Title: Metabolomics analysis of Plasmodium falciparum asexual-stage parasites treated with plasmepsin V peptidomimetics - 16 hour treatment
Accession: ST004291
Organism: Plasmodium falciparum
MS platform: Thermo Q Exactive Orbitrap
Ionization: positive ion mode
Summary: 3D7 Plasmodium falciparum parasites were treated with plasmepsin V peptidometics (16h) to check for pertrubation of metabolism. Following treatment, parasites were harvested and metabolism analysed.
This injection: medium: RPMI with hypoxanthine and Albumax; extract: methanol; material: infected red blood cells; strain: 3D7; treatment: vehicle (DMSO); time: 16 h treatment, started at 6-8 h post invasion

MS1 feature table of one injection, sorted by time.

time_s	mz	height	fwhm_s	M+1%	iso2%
1217	779.699	8.7e4	17	-	-
1217	857.167	5.0e4	9	90	-
1218	714.893	9.9e4	11	-	-
1218	572.117	6.2e4	13	-	-
1220	612.478	9.1e4	7	-	-
1220	779.791	5.7e4	5	-	-
1220	952.521	3.7e4	4	-	-
1221	214.647	1.3e5	16	20	-
1221	613.053	6.9e4	8	-	-
1225	165.054	3.9e4	21	-	-
1226	340.315	5.2e4	20	-	-
1231	453.409	4.5e4	11	-	-
1232	185.128	3.8e5	17	20	-
1232	97.991	3.6e5	511	-	-
1233	105.110	2.7e5	23	-	-
1234	341.002	6.2e4	71	-	-
1234	104.113	4.1e4	15	-	-
1237	322.992	3.8e4	17	-	-
1238	340.329	6.5e4	6	-	-
1238	177.091	4.9e4	11	-	-
1239	104.110	6.4e4	16	-	-
1239	340.203	4.7e4	5	-	-
1240	340.225	1.0e5	35	-	-
1240	304.937	5.1e4	58	-	-
1240	453.277	4.5e4	70	-	-
1242	322.076	6.3e4	6	-	-
1242	104.114	4.5e4	20	-	-
1244	340.314	4.0e4	28	34	-
1246	96.957	6.0e4	126	-	-
1246	299.712	3.7e4	7	-	-
1248	340.203	4.1e4	25	-	-
1251	340.179	4.4e4	19	30	-
1251	227.151	3.9e4	56	-	-
1252	128.070	4.0e4	29	-	-
1255	263.910	4.3e4	94	-	-
1257	309.165	5.4e4	28	-	-
1258	340.327	6.5e4	7	-	-
1259	453.409	3.8e4	10	-	-
1260	122.071	4.7e4	40	-	-
1266	175.144	1.4e5	14	12	-
